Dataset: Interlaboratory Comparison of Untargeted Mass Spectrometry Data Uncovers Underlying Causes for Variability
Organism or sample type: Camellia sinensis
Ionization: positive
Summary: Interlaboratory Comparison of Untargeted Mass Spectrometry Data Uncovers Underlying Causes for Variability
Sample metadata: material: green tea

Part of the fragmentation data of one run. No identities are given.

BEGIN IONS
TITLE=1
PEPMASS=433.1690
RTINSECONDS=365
393.1889 100
403.1022 93
418.1263 87
273.1318 62
153.0717 35
416.2433 32
137.0595 31
419.1288 28
401.2154 21
394.1952 21
END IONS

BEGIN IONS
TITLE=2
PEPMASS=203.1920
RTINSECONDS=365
147.1177 100
119.0860 40
105.0700 37
109.1008 36
95.0860 35
161.1336 34
133.1015 34
81.0702 26
107.0861 26
121.1018 20
END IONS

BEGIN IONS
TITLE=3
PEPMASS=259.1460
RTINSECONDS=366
136.9312 100
119.0874 24
201.1642 24
177.0930 22
205.0504 21
145.1042 20
161.1350 19
123.0448 18
159.1154 17
93.0686 16
END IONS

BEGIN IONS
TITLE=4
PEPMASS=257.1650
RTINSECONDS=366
136.9306 100
177.0896 76
215.1786 67
201.1611 54
205.0480 52
95.0838 47
107.0865 45
189.0896 44
188.0776 42
93.0693 40
END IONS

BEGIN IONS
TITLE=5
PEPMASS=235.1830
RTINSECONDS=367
179.1074 100
137.0965 84
151.1120 78
125.0960 45
217.1575 25
83.0490 20
177.1267 18
161.0957 18
159.1178 15
175.1505 15
END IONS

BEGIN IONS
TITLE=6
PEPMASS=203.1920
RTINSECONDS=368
147.1178 100
119.0857 48
161.1329 42
95.0864 40
133.1019 40
109.1022 37
105.0702 35
107.0870 26
81.0692 25
121.1016 19
END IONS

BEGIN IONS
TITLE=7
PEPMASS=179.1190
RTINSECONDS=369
151.1126 100
69.0341 16
98.9612 11
152.1164 10
123.1171 7
109.0658 6
109.1007 5
100.9587 4
END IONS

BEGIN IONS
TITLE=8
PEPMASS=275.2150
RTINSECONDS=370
177.0917 100
191.1072 65
151.0755 27
178.0946 14
205.1215 11
192.1093 9
137.0614 5
END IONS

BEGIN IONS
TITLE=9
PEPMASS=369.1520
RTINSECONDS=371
285.1121 100
177.0551 94
358.1044 45
343.0808 42
175.0764 22
161.0601 20
286.1155 19
151.0758 14
245.0816 14
253.0855 12
END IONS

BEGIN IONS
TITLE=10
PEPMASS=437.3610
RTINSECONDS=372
203.1801 100
189.1630 100
201.1654 70
177.1637 46
391.3356 44
287.2028 44
299.1994 43
259.1683 42
243.2133 37
235.1696 37
END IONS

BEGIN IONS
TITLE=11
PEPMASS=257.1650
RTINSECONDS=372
136.9326 100
159.1173 46
215.1810 44
145.0997 40
135.0840 38
131.0869 36
243.1734 35
121.1016 30
177.0901 29
199.1081 29
END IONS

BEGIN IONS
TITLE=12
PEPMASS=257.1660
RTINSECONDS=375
136.9324 100
145.1015 40
157.1005 28
159.1188 23
189.0919 16
147.0829 14
243.1062 13
147.1169 13
217.1123 13
199.1456 13
END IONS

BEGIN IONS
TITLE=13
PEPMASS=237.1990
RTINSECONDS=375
111.1177 100
69.0700 77
111.0449 76
219.1744 66
135.0816 52
167.1078 30
121.1020 27
107.0859 26
81.0698 24
191.1798 24
END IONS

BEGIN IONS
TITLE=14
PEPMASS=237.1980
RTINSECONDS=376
219.1738 100
69.0702 93
111.1170 91
111.0441 74
135.0811 48
145.1017 45
201.1613 42
163.1126 41
95.0850 39
179.1426 38
END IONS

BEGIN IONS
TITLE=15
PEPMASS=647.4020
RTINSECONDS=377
453.3359 100
454.3395 35
455.3425 7
END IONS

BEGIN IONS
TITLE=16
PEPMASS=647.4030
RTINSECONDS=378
453.3361 100
454.3384 33
455.3433 4
END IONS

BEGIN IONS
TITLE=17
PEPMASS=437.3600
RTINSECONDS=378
163.1494 100
255.2117 72
391.3377 57
201.1644 50
203.1811 46
243.2106 44
259.1691 38
189.1648 35
241.1985 35
215.1802 34
END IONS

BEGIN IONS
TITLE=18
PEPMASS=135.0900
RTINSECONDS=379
107.0861 100
91.0547 90
117.0706 65
115.0548 61
105.0708 28
79.0546 14
122.0361 12
116.0601 11
108.0894 10
92.0584 8
END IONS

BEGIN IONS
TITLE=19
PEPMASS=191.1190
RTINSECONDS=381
160.0887 100
151.0760 37
138.0668 26
176.0838 20
161.0938 19
159.0801 12
149.0596 9
121.0647 8
135.0434 7
145.0658 7
END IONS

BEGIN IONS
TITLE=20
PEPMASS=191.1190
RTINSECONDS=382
160.0880 100
138.0672 81
159.0809 29
151.0761 29
161.0938 20
176.0846 17
135.0454 13
131.0866 12
149.0599 11
121.0632 9
END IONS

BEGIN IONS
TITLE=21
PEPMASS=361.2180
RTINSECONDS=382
209.1141 100
301.1781 77
343.2258 50
203.0687 24
302.1811 16
137.0604 16
119.0829 10
344.2289 10
211.0933 10
333.2012 8
END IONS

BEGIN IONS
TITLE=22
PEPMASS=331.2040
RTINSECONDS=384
315.1921 100
137.0602 97
161.0956 82
179.0689 79
287.1848 76
189.1629 69
317.2108 67
217.1646 65
297.1801 63
119.0870 60
END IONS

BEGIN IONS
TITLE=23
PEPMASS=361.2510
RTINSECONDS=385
209.1157 100
343.2231 39
225.0146 22
227.1033 15
344.2263 12
210.1189 12
224.0154 9
240.9801 7
224.0033 5
345.2345 5
END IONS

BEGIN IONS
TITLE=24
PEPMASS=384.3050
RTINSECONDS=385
105.0700 100
119.0489 25
203.0328 14
347.2212 13
137.0602 11
343.2445 8
345.2061 7
288.1235 7
214.1601 6
106.0746 6
END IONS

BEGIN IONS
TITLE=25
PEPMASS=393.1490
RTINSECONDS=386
361.1043 100
224.0085 48
225.0149 29
362.1067 24
END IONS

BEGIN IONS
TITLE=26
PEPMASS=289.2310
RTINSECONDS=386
177.0917 100
163.0761 85
191.1067 35
137.0603 26
178.0949 12
164.0797 11
145.0658 11
159.0810 8
131.0491 7
173.0958 7
END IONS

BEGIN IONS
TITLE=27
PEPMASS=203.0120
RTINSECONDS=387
147.1178 100
161.1331 33
105.0699 33
133.1018 32
119.0863 31
95.0860 29
81.0716 25
107.0859 24
109.1027 23
121.1026 22
END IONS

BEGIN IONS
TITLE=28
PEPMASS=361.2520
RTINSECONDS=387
209.1159 100
343.2245 35
344.2281 11
119.0852 10
329.2021 8
229.1191 7
210.1181 6
303.1540 6
178.0929 5
137.0606 5
END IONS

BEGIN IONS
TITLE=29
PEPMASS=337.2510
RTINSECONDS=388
320.0763 100
177.0507 63
121.0989 58
319.2307 54
203.0356 51
137.0507 46
137.0645 42
151.1103 41
93.0702 40
179.0976 38
END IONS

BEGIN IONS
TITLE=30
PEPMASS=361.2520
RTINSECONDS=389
209.1155 100
343.2236 44
210.1177 11
327.1559 6
303.1579 5
137.0613 5
END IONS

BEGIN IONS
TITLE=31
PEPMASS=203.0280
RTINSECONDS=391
147.0446 100
175.0386 53
147.1168 44
159.0443 33
131.0485 29
133.1017 24
161.1315 20
107.0845 15
119.0850 13
95.0853 13
END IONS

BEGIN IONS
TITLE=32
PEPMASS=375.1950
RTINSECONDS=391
315.1566 100
137.0607 91
233.1539 72
163.0750 72
343.1892 38
255.1345 37
316.1604 23
159.0433 18
293.1742 15
344.1882 13
END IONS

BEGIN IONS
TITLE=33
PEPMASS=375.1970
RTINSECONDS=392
137.0606 100
315.1552 97
163.0761 70
233.1547 55
343.1884 52
255.1356 32
159.0406 26
345.2002 19
316.1566 16
177.0895 16
END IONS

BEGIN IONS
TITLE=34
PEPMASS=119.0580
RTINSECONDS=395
77.0390 100
91.0552 61
117.0710 46
78.0419 19
93.0700 13
105.0622 13
108.0640 13
58.0648 9
103.0525 6
82.0550 5
END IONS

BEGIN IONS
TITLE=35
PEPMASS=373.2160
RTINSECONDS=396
345.2033 100
331.2450 80
343.1885 56
332.2480 38
359.2151 18
360.2263 17
205.0874 16
137.0604 15
207.0987 14
288.1712 13
END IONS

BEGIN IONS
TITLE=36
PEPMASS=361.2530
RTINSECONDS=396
209.1155 100
343.2264 24
315.2304 18
210.1174 16
345.2425 11
344.2331 11
315.2141 9
331.1903 6
329.2109 6
285.1470 6
END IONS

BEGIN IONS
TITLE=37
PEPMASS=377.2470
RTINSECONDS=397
345.2012 100
360.2267 28
359.2204 26
346.2063 18
344.1899 15
305.1745 13
363.1777 13
301.1739 13
345.1750 13
360.2481 12
END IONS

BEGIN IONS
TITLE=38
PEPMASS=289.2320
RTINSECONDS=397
163.0757 100
177.0914 74
137.0600 34
191.1073 18
164.0798 13
145.0646 10
131.0481 9
178.0943 8
250.2339 6
257.1903 6
END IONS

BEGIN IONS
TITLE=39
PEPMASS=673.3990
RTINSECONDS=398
283.1519 100
359.2047 34
207.0998 28
284.1538 15
360.2072 6
END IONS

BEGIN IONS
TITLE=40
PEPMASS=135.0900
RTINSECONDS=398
91.0549 100
115.0553 84
117.0706 82
122.0364 79
107.0861 77
94.0424 20
105.0711 16
79.0541 15
116.0607 11
118.0753 9
END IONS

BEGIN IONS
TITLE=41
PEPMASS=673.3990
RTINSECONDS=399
283.1514 100
359.2039 33
207.0986 28
284.1525 15
360.2049 6
208.0993 4
END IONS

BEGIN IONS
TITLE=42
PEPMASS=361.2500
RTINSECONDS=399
209.1158 100
315.2320 33
343.2256 25
210.1187 12
344.2224 8
285.1862 5
316.2385 4
END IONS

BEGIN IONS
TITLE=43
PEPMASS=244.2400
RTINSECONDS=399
227.1977 100
62.0597 95
124.0869 52
85.1011 28
95.0900 24
201.1711 23
145.1035 22
203.0340 18
230.2090 17
179.0686 16
END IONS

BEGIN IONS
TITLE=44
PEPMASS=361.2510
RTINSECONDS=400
209.1156 100
315.2291 25
343.2233 15
227.1045 13
210.1199 11
316.2326 11
345.2417 9
86.0612 5
285.1828 5
159.0402 4
END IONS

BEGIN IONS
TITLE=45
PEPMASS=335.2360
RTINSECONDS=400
215.0349 100
135.1168 55
109.1009 53
317.2172 39
159.1196 28
107.0861 27
299.2002 26
69.0693 25
163.0431 23
93.0727 21
END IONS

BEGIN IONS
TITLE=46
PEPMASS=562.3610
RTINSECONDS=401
137.0611 100
121.0994 97
511.1122 48
530.2773 47
524.2444 42
531.2825 41
352.1915 40
544.2769 39
531.3247 37
430.2449 35
END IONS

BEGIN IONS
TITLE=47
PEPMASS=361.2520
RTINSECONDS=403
209.1156 100
315.2306 15
343.2270 14
210.1187 10
END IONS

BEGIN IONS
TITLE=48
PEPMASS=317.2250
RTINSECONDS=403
163.1122 100
137.0612 41
275.1299 38
109.1019 34
301.2159 26
273.2215 24
81.0698 23
231.1389 23
219.1371 22
271.2063 22
END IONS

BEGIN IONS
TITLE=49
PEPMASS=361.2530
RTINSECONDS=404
209.1144 100
315.2279 62
316.2336 17
343.2275 12
210.1190 9
344.2308 5
211.1262 5
END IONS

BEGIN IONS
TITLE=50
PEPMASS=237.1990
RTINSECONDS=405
219.1743 100
135.1183 91
119.0486 68
201.1643 58
163.1135 54
107.0871 37
195.0885 34
121.1029 32
119.0857 29
109.1013 25
END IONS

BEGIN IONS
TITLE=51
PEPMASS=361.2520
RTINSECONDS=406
315.2297 100
209.1149 37
316.2325 20
343.2218 10
329.2111 9
254.0195 9
210.1157 5
137.0571 4
END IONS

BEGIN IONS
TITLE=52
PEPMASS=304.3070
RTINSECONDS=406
177.0919 100
131.0498 72
163.0760 64
137.0605 59
145.0654 33
212.2370 22
178.0961 15
193.0487 14
91.0546 14
287.2014 8
END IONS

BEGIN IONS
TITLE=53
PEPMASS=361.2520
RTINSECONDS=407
329.2086 100
254.0178 56
315.2298 45
233.0484 27
137.0604 25
238.9961 24
209.1145 24
330.2101 21
343.2240 21
243.1201 11
END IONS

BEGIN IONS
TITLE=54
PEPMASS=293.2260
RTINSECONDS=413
151.1127 100
123.1174 47
125.0971 35
69.0702 26
107.0860 17
152.1163 11
81.0696 7
124.1212 5
END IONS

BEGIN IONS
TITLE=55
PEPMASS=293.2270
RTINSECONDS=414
151.1127 100
123.1173 55
125.0968 44
69.0697 26
152.1147 15
107.0854 14
109.1010 9
81.0708 8
275.1636 7
124.1213 5
END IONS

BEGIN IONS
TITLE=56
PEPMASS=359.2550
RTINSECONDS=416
315.2299 100
316.2318 24
193.1206 14
327.1914 13
END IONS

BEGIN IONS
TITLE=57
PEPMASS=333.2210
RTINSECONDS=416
151.1131 100
123.1174 70
177.0909 35
316.2282 31
271.2061 28
149.0959 25
121.1014 22
69.0678 21
137.0583 21
151.0791 18
END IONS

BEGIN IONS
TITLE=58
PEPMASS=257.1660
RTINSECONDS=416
159.1181 100
136.9315 84
173.1300 53
171.1182 29
105.0702 28
201.1293 26
177.0887 24
95.0865 24
175.0090 23
187.1481 22
END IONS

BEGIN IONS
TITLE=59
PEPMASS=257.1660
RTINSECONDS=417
136.9316 100
159.1208 61
173.1364 42
189.0912 40
185.1318 33
145.1026 25
173.1227 24
147.1185 21
107.0867 21
133.1023 20
END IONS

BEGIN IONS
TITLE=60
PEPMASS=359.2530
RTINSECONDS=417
315.2307 100
299.2189 57
261.1483 48
327.1942 45
137.0615 35
343.2245 26
326.1852 22
316.2318 19
207.1028 15
203.1031 12
END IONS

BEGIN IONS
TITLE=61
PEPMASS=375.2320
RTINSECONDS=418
315.1921 100
316.1936 33
119.0493 16
215.1043 12
217.0847 11
343.1896 10
221.1162 7
209.1145 7
317.2005 7
END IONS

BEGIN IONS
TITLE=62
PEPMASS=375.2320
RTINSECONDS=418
315.1938 100
217.0832 19
119.0503 17
316.1961 16
221.1214 9
215.1059 6
END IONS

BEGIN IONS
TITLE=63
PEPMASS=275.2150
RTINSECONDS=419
177.0914 100
135.1171 70
191.1071 62
121.1018 42
149.1328 35
107.0863 29
151.0756 27
93.0703 25
95.0861 17
109.1017 17
END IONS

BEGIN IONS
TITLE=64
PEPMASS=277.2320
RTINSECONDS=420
135.1174 100
121.1019 72
149.1331 50
93.0704 49
107.0858 45
137.0613 22
95.0861 20
81.0703 20
109.1012 20
133.1014 19
END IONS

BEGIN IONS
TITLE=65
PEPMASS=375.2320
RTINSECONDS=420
315.1952 100
315.1630 30
343.1846 30
316.1966 26
217.0836 22
345.2029 19
316.1667 12
119.0515 12
191.1046 10
359.2218 8
END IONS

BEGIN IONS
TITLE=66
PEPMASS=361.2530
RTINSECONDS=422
261.1469 100
343.2336 94
329.1627 77
331.1865 70
329.1801 69
109.0998 65
316.2269 58
93.0690 51
315.2003 51
329.2063 51
END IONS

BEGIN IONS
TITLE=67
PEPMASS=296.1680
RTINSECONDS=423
137.0601 100
226.0932 73
191.0537 8
227.0998 7
138.0667 6
161.9990 6
261.1124 5
179.0768 4
END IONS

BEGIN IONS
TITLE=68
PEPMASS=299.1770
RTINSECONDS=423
283.2220 100
189.1639 46
119.0870 41
133.0998 26
151.1112 24
199.1489 23
285.2200 21
121.1000 21
145.1036 21
105.0710 19
END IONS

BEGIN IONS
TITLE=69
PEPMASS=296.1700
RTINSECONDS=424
137.0602 100
226.0928 60
191.0557 11
138.0635 9
162.0003 7
261.1177 6
227.0960 6
159.0433 4
END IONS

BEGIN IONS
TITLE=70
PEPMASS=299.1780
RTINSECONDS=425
283.2227 100
284.2250 19
285.2249 10
189.1622 9
151.1108 9
119.0842 8
282.2235 8
121.1024 7
213.1638 7
173.1317 6
END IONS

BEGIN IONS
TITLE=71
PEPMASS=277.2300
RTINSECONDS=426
137.0605 100
135.1178 12
138.0637 10
121.1015 6
93.0695 6
149.1327 5
122.0369 5
107.0868 5
END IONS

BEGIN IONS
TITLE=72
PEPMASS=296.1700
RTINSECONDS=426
81.0713 100
137.0608 100
269.1876 65
257.1497 62
279.2333 61
277.2173 59
226.0927 56
280.2305 53
250.2153 40
243.1330 39
END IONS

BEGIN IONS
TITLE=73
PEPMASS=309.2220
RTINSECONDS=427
291.1949 100
193.1229 23
292.1986 18
293.2110 14
249.1847 10
99.0813 9
273.1828 8
151.1133 8
175.1122 7
71.0860 4
END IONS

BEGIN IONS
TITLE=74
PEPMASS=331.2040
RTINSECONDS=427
331.2003 100
315.1969 52
191.1808 52
121.1022 46
119.0858 40
292.2266 37
275.2052 33
137.0606 32
287.1978 30
107.0857 29
END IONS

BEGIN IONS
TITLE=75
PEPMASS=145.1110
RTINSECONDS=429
105.0702 100
103.9553 97
130.0782 92
117.0698 58
105.9537 32
143.0859 25
91.0548 19
131.0848 15
106.0739 15
129.0694 13
END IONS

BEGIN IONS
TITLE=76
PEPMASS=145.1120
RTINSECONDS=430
105.0706 100
130.0775 75
117.0700 50
103.9561 45
143.0859 24
105.9533 21
91.0545 18
131.0816 11
129.0709 10
106.0742 10
END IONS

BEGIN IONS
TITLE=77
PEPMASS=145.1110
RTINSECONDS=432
103.9561 100
105.0696 53
130.0788 42
105.9538 42
117.0705 26
91.0542 14
129.0724 12
119.0858 12
143.0855 8
104.9570 6
END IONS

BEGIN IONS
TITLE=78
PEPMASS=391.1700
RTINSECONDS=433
189.0911 100
149.0242 85
209.1162 44
167.0336 32
137.0592 27
190.0953 24
359.2212 20
121.0973 19
269.1392 18
377.2162 16
END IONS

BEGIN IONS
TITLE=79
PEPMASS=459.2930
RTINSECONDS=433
137.0602 100
245.1902 50
337.1129 45
179.0705 39
441.2620 30
325.1826 16
263.2018 13
99.0806 11
246.1942 10
343.1917 10
END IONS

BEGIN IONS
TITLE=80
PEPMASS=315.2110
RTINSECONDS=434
187.1121 100
188.1149 20
269.1890 12
213.1270 8
227.1406 8
199.1113 5
137.0590 5
276.1590 4
END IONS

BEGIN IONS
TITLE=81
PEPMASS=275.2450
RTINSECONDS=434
137.0599 100
177.0911 55
219.1780 32
109.1008 27
133.1017 24
95.0855 22
135.1163 20
145.1021 18
147.1161 16
105.0715 15
END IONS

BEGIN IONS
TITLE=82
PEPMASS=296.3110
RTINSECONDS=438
279.2305 100
241.1290 78
256.2634 76
257.1643 68
109.1042 60
149.0974 50
199.1490 45
107.0906 45
95.0870 44
83.0851 42
END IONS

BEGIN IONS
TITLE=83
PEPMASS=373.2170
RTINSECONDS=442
107.0486 100
313.1787 96
231.1736 89
147.0803 53
209.1158 27
333.0913 26
291.1952 25
314.1797 23
83.0109 20
137.0601 20
END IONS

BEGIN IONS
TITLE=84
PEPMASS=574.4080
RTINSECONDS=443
137.0612 100
407.1988 75
313.2741 70
203.0273 64
121.1018 56
207.0988 52
151.1131 51
377.2218 50
225.1041 49
543.2665 49
END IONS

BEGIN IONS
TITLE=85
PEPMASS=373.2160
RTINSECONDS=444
313.1750 100
333.0858 76
107.0496 71
231.1728 60
191.1057 55
269.2648 49
225.1101 45
137.0598 43
343.1929 43
331.2437 38
END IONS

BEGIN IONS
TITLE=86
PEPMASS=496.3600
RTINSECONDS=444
184.0732 100
104.1077 46
478.3343 24
137.0567 9
315.1595 7
479.3296 7
179.0717 6
314.1409 6
457.2560 6
317.1742 5
END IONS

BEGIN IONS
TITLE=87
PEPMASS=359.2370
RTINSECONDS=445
231.0980 100
137.0603 99
317.2028 86
318.2094 44
193.0831 39
233.1953 36
341.2715 29
119.0841 29
203.1075 28
232.0974 28
END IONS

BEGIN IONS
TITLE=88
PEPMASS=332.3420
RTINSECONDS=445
240.2697 100
91.0547 42
241.2758 17
137.0602 13
165.0912 13
315.2002 12
297.1846 11
317.2139 9
163.0778 9
123.1138 9
END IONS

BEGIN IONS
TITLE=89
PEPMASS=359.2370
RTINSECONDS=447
319.1797 100
327.1886 44
231.0993 42
137.0591 40
193.1242 39
191.1258 37
193.1140 33
END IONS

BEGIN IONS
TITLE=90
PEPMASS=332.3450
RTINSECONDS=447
240.2690 100
91.0544 41
137.0602 40
163.0752 27
241.2709 16
315.1948 14
131.0482 8
81.0706 7
317.2094 7
291.1897 6
END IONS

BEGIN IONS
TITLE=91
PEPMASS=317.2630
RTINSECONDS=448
163.0758 100
137.0603 88
177.0914 64
191.1077 20
261.1856 15
131.0497 12
145.0661 10
164.0793 6
178.0941 5
285.2219 4
END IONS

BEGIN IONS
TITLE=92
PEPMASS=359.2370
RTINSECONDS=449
319.6846 100
137.0615 37
327.1951 31
319.2242 30
319.1734 29
193.0842 24
209.1145 23
119.0870 22
317.2213 20
345.2411 19
END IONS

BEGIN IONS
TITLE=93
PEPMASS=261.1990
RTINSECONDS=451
163.0755 100
177.0911 67
137.0605 31
191.1073 21
131.0500 15
145.0661 11
164.0791 9
178.0942 8
159.0820 7
229.1549 6
END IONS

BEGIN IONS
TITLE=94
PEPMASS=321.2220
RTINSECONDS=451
137.0602 100
163.0764 75
261.1837 23
177.0899 17
131.0496 13
138.0646 12
164.0798 9
262.1851 6
145.0654 6
END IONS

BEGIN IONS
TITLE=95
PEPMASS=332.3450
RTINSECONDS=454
240.2693 100
91.0547 41
241.2703 31
137.0597 11
135.0793 10
109.1014 9
291.1921 8
294.2458 8
219.1724 8
119.0877 6
END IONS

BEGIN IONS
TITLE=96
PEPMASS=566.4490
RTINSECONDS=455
340.2598 100
453.3434 98
227.1757 39
454.3464 30
425.3477 30
341.2628 22
538.4313 22
408.3221 13
295.2382 11
521.4056 10
END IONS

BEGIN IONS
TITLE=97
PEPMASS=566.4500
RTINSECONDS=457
453.3441 100
340.2600 99
227.1756 41
425.3487 31
454.3464 29
538.4329 23
341.2625 21
408.3220 13
295.2382 11
521.4069 10
END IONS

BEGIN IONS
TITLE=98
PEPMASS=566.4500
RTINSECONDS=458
453.3439 100
340.2602 97
227.1760 40
425.3492 31
454.3469 31
341.2629 21
538.4333 20
408.3221 12
199.1813 10
295.2380 10
END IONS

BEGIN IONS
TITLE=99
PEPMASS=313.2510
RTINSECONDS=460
163.0763 100
177.0920 60
137.0605 42
191.1055 13
285.2227 12
145.0651 6
173.0977 6
187.1175 6
159.0834 5
227.1040 5
END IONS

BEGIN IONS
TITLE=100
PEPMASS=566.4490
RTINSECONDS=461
453.3431 100
340.2589 96
227.1749 40
425.3489 30
537.3154 28
454.3439 27
538.4335 22
341.2628 19
317.1721 16
408.3205 12
END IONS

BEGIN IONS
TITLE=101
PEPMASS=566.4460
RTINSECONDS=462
340.2596 100
453.3436 84
537.3168 46
227.1750 40
454.3463 34
425.3472 25
538.4324 19
341.2632 19
317.1691 18
535.3083 17
END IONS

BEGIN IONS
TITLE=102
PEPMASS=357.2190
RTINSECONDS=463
317.2068 100
205.0837 68
193.0843 42
137.0603 29
318.2098 28
193.1116 14
144.1480 10
341.2107 10
327.1997 10
338.2791 9
END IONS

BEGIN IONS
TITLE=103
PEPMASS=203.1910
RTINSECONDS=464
147.1173 100
105.0704 68
161.1331 52
119.0860 46
133.1025 36
95.0858 30
121.1020 24
109.1020 22
107.0861 16
175.1477 12
END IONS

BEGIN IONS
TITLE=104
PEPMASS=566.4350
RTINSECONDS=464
317.1707 100
453.3441 86
537.3167 73
340.2594 73
275.1606 63
316.1648 31
227.1742 31
425.3484 26
454.3452 26
538.3195 25
END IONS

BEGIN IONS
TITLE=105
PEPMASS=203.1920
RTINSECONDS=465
147.1172 100
133.1012 54
119.0868 53
95.0867 51
105.0708 44
109.1005 39
161.1308 34
121.1016 33
107.0865 29
81.0700 27
END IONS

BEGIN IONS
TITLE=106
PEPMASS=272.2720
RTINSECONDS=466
255.2312 100
62.0596 80
123.1213 53
137.0603 48
159.1190 42
95.0862 41
201.1628 39
161.1321 39
109.1025 36
256.2270 35
END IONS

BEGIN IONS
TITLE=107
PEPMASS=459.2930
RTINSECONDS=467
153.0553 100
441.2624 87
137.0598 60
319.2259 54
133.1024 51
225.1134 50
151.1128 42
247.2049 40
99.0814 37
443.2646 34
END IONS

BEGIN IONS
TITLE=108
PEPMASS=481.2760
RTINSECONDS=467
441.2969 100
315.1549 63
189.0885 62
357.1451 33
137.0572 27
440.2414 23
442.3031 20
373.2209 16
443.2764 14
319.2385 14
END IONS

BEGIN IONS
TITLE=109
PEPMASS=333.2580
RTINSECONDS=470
177.0920 100
137.0607 50
145.0656 25
178.0952 13
315.2312 5
117.0706 5
162.0682 5
197.1906 4
END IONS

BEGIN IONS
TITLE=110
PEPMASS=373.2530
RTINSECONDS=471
207.0990 100
179.0695 72
217.0841 39
137.0603 36
179.0567 16
283.2601 13
191.1032 11
333.2393 11
163.1113 8
180.0757 7
END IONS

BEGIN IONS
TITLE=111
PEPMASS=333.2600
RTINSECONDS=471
177.0916 100
137.0605 46
145.0653 26
178.0950 13
315.2312 6
117.0701 5
197.1900 4
162.0677 4
138.0635 4
END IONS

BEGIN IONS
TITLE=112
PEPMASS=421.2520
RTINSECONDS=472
321.1440 100
146.9818 34
322.1472 14
221.0546 11
203.0450 9
END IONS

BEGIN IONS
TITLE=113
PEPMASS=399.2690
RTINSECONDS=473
199.0732 100
299.1622 50
101.0968 21
83.0857 14
357.1472 11
143.0118 9
300.1650 8
57.0695 6
200.0768 6
358.1493 5
END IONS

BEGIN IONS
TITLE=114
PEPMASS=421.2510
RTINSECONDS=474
321.1437 100
146.9844 34
322.1476 17
203.0431 15
221.0492 12
341.1743 11
385.2681 7
137.0578 4
END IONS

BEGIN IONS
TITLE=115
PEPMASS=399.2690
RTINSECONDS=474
199.0738 100
299.1615 50
357.1456 46
101.0967 31
361.1996 27
193.0824 25
358.1520 22
296.2966 19
83.0854 14
143.0116 12
END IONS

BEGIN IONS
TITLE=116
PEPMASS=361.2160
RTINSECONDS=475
193.0840 100
194.0865 9
211.0968 8
191.1042 6
END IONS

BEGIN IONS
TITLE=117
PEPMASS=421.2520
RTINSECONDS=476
321.1434 100
146.9832 34
203.0456 16
137.0602 15
221.0564 14
322.1424 12
341.1740 12
273.1113 8
343.1329 7
385.2884 6
END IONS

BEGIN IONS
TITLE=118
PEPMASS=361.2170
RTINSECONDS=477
193.0837 100
319.2252 34
119.0857 34
319.1563 27
191.1029 24
322.2397 21
320.1530 20
109.0982 20
86.0618 19
315.1896 18
END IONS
